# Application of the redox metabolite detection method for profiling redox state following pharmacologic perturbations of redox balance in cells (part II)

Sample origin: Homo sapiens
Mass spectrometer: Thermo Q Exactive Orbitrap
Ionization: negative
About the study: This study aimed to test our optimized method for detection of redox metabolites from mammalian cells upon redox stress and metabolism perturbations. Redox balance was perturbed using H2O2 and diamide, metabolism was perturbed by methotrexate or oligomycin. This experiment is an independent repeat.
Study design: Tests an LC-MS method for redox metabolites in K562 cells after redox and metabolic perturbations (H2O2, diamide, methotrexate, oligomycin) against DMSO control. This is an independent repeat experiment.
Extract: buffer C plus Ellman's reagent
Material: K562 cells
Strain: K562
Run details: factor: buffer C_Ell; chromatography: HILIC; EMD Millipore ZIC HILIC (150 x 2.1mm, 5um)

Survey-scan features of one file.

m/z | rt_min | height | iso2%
170.002 | 2.77 | 1.1e7 | 30
120.999 | 2.77 | 8.0e6 | -
134.047 | 2.77 | 6.1e6 | -
193.008 | 2.80 | 6.0e6 | -
115.040 | 2.80 | 4.3e6 | -
178.992 | 2.84 | 3.9e7 | -
148.994 | 2.84 | 2.2e7 | 5
147.020 | 2.84 | 1.4e6 | -
120.999 | 2.87 | 7.3e6 | -
178.051 | 2.95 | 9.4e6 | 1
190.055 | 2.95 | 1.8e6 | -
180.988 | 2.98 | 1.8e6 | -
101.061 | 2.98 | 1.5e6 | -
121.041 | 3.02 | 1.4e6 | -
121.030 | 3.05 | 1.9e6 | -
222.982 | 3.16 | 8.9e6 | -
447.975 | 3.16 | 1.1e6 | -
353.050 | 3.18 | 3.5e7 | 4
166.054 | 3.23 | 1.3e6 | -
458.909 | 3.25 | 1.6e7 | 17
446.972 | 3.25 | 6.1e6 | -
381.970 | 3.25 | 2.7e6 | 11
126.968 | 3.27 | 1.3e6 | -
110.991 | 3.30 | 1.5e6 | -
274.984 | 3.38 | 3.6e6 | -
365.975 | 3.41 | 1.6e7 | 8
107.991 | 3.41 | 2.9e6 | -
94.981 | 3.41 | 1.6e6 | -
170.010 | 3.45 | 2.6e6 | -
228.127 | 3.45 | 2.0e6 | -
122.991 | 3.48 | 1.1e7 | -
124.994 | 3.48 | 3.8e6 | -
87.045 | 3.48 | 1.2e6 | -
410.961 | 3.52 | 2.3e7 | 7
319.970 | 3.52 | 5.1e6 | 8
307.113 | 3.52 | 3.4e6 | -
526.863 | 3.52 | 1.5e6 | -
168.067 | 3.59 | 5.0e6 | -
339.962 | 3.59 | 1.2e6 | -
428.933 | 3.63 | 4.7e7 | 1
292.965 | 3.63 | 1.4e7 | -
120.999 | 3.63 | 5.6e6 | -
426.908 | 3.63 | 2.7e6 | -
854.888 | 3.63 | 2.4e6 | 36
185.961 | 3.63 | 1.9e6 | -
261.959 | 3.63 | 1.4e6 | -
448.919 | 3.63 | 1.2e6 | -
291.957 | 3.64 | 1.9e6 | -
124.994 | 3.66 | 7.1e6 | -
136.004 | 3.66 | 3.3e6 | -
230.947 | 3.66 | 3.1e6 | -
128.964 | 3.66 | 2.3e6 | -
876.869 | 3.66 | 1.4e6 | 35
212.965 | 3.66 | 1.2e6 | -
154.963 | 3.70 | 4.9e7 | 9
110.991 | 3.70 | 1.8e7 | -
382.948 | 3.70 | 2.8e6 | -
82.996 | 3.70 | 2.5e6 | -
430.928 | 3.70 | 1.9e6 | -
426.962 | 3.70 | 1.6e6 | -
426.938 | 3.73 | 4.0e8 | -
184.961 | 3.73 | 1.3e8 | 10
122.991 | 3.73 | 2.1e7 | -
126.968 | 3.73 | 2.0e7 | -
138.986 | 3.73 | 1.5e7 | -
338.958 | 3.73 | 8.6e6 | -
289.954 | 3.73 | 4.3e6 | 16
142.963 | 3.73 | 3.4e6 | -
123.009 | 3.73 | 2.8e6 | -
114.968 | 3.73 | 1.8e6 | -
294.961 | 3.73 | 1.8e6 | -
170.958 | 3.73 | 1.4e6 | -
340.954 | 3.73 | 1.4e6 | -
177.023 | 3.73 | 1.2e6 | -
228.951 | 3.77 | 3.5e7 | -
289.102 | 3.77 | 3.8e6 | -
129.019 | 3.77 | 1.6e6 | -
153.989 | 3.77 | 1.4e6 | -
138.968 | 3.77 | 1.2e6 | -
822.914 | 3.80 | 4.4e6 | 29
139.989 | 3.80 | 3.6e6 | -
156.966 | 3.80 | 1.4e6 | -
127.972 | 3.80 | 1.3e6 | -
111.020 | 3.91 | 1.4e6 | -
395.008 | 3.98 | 1.7e6 | -
258.025 | 3.98 | 1.3e6 | -
494.891 | 4.01 | 2.1e6 | -
257.939 | 4.01 | 1.8e6 | -
94.996 | 4.01 | 1.7e6 | -
212.018 | 4.01 | 1.5e6 | -
257.959 | 4.05 | 5.0e6 | -
197.481 | 4.05 | 2.5e6 | -
112.987 | 4.05 | 2.3e6 | -
394.760 | 4.05 | 1.3e6 | -
395.054 | 4.05 | 1.2e6 | -
122.991 | 4.09 | 5.2e7 | -
197.977 | 4.09 | 2.1e6 | -
416.948 | 4.09 | 2.0e6 | -
262.989 | 4.09 | 1.7e6 | -
394.878 | 4.09 | 1.6e6 | -
812.924 | 4.12 | 2.9e6 | -
185.969 | 4.12 | 2.8e6 | -
257.955 | 4.12 | 2.6e6 | -
259.970 | 4.12 | 2.6e6 | -
184.023 | 4.12 | 2.5e6 | -
138.992 | 4.12 | 2.4e6 | -
188.984 | 4.16 | 1.8e6 | -
395.174 | 4.16 | 1.2e6 | -
139.985 | 4.19 | 3.9e6 | -
122.991 | 4.23 | 5.5e7 | -
225.997 | 4.23 | 4.3e6 | -
258.998 | 4.23 | 3.1e6 | -
205.974 | 4.23 | 2.9e6 | -
241.974 | 4.23 | 2.3e6 | -
189.979 | 4.23 | 1.9e6 | -
204.979 | 4.26 | 8.7e6 | -
256.974 | 4.26 | 4.3e6 | -
153.988 | 4.26 | 3.5e6 | -
286.972 | 4.26 | 2.2e6 | -
202.987 | 4.26 | 2.1e6 | -
395.995 | 4.26 | 1.6e6 | -
229.998 | 4.26 | 1.6e6 | -
88.106 | 4.26 | 1.5e6 | -
257.996 | 4.30 | 2.9e7 | -
140.982 | 4.30 | 2.3e7 | -
276.982 | 4.30 | 7.4e6 | -
135.986 | 4.30 | 5.9e6 | -
171.015 | 4.30 | 5.8e6 | -
151.981 | 4.30 | 5.7e6 | -
214.987 | 4.30 | 3.9e6 | -
258.008 | 4.30 | 3.8e6 | -
87.996 | 4.30 | 2.8e6 | -
226.009 | 4.30 | 2.8e6 | -
812.924 | 4.30 | 2.7e6 | -
305.979 | 4.30 | 2.4e6 | -
87.996 | 4.30 | 2.0e6 | -
257.963 | 4.33 | 1.2e7 | -
233.982 | 4.33 | 1.0e7 | -
215.995 | 4.33 | 9.1e6 | -
352.971 | 4.33 | 7.5e6 | -
394.931 | 4.33 | 6.8e6 | -
201.992 | 4.33 | 5.2e6 | -
106.996 | 4.33 | 3.4e6 | -
394.923 | 4.33 | 3.3e6 | -
214.995 | 4.33 | 3.1e6 | -
212.018 | 4.33 | 2.7e6 | -
394.886 | 4.33 | 1.4e6 | -
307.112 | 4.33 | 1.3e6 | -
205.987 | 4.37 | 1.4e7 | -
274.980 | 4.37 | 1.1e7 | -
258.004 | 4.37 | 5.2e6 | -
159.985 | 4.37 | 3.6e6 | -
174.002 | 4.37 | 3.4e6 | -
123.986 | 4.37 | 3.1e6 | -
228.008 | 4.37 | 2.9e6 | -
395.173 | 4.37 | 2.6e6 | -
262.977 | 4.37 | 1.8e6 | -
154.963 | 4.37 | 1.8e6 | -
110.991 | 4.40 | 5.4e7 | -
175.010 | 4.40 | 5.1e6 | -
321.985 | 4.40 | 4.5e6 | -
257.870 | 4.40 | 4.2e6 | -
78.906 | 4.40 | 2.1e6 | -
306.967 | 4.40 | 1.9e6 | -
258.548 | 4.40 | 1.4e6 | -
257.970 | 4.42 | 2.0e7 | -
139.989 | 4.44 | 3.5e7 | -
153.993 | 4.44 | 1.7e7 | -
216.979 | 4.44 | 7.8e6 | -
395.008 | 4.44 | 3.4e6 | -
112.987 | 4.44 | 3.1e6 | -
301.012 | 4.44 | 2.4e6 | -
88.105 | 4.44 | 1.5e6 | -
350.976 | 4.47 | 7.5e7 | -
154.985 | 4.47 | 1.4e7 | -
124.994 | 4.47 | 1.0e7 | -
304.978 | 4.47 | 9.7e6 | -
261.973 | 4.47 | 7.0e6 | -
123.994 | 4.47 | 5.5e6 | -
229.959 | 4.47 | 5.5e6 | -
398.968 | 4.47 | 5.2e6 | -
232.993 | 4.47 | 4.8e6 | -
258.091 | 4.47 | 3.6e6 | -
212.984 | 4.47 | 3.4e6 | -
134.007 | 4.47 | 3.3e6 | -
123.999 | 4.47 | 3.1e6 | -
200.013 | 4.47 | 2.2e6 | -
257.867 | 4.47 | 2.2e6 | -
233.977 | 4.47 | 2.2e6 | -
395.057 | 4.47 | 1.7e6 | -
261.990 | 4.49 | 1.9e6 | -
395.995 | 4.49 | 1.6e6 | -
152.989 | 4.51 | 2.6e8 | -
153.997 | 4.51 | 1.2e8 | -
244.973 | 4.51 | 1.0e7 | -
177.979 | 4.51 | 4.1e6 | -
229.016 | 4.51 | 3.7e6 | -
168.984 | 4.51 | 3.5e6 | -
262.983 | 4.51 | 3.3e6 | -
234.970 | 4.51 | 3.2e6 | -
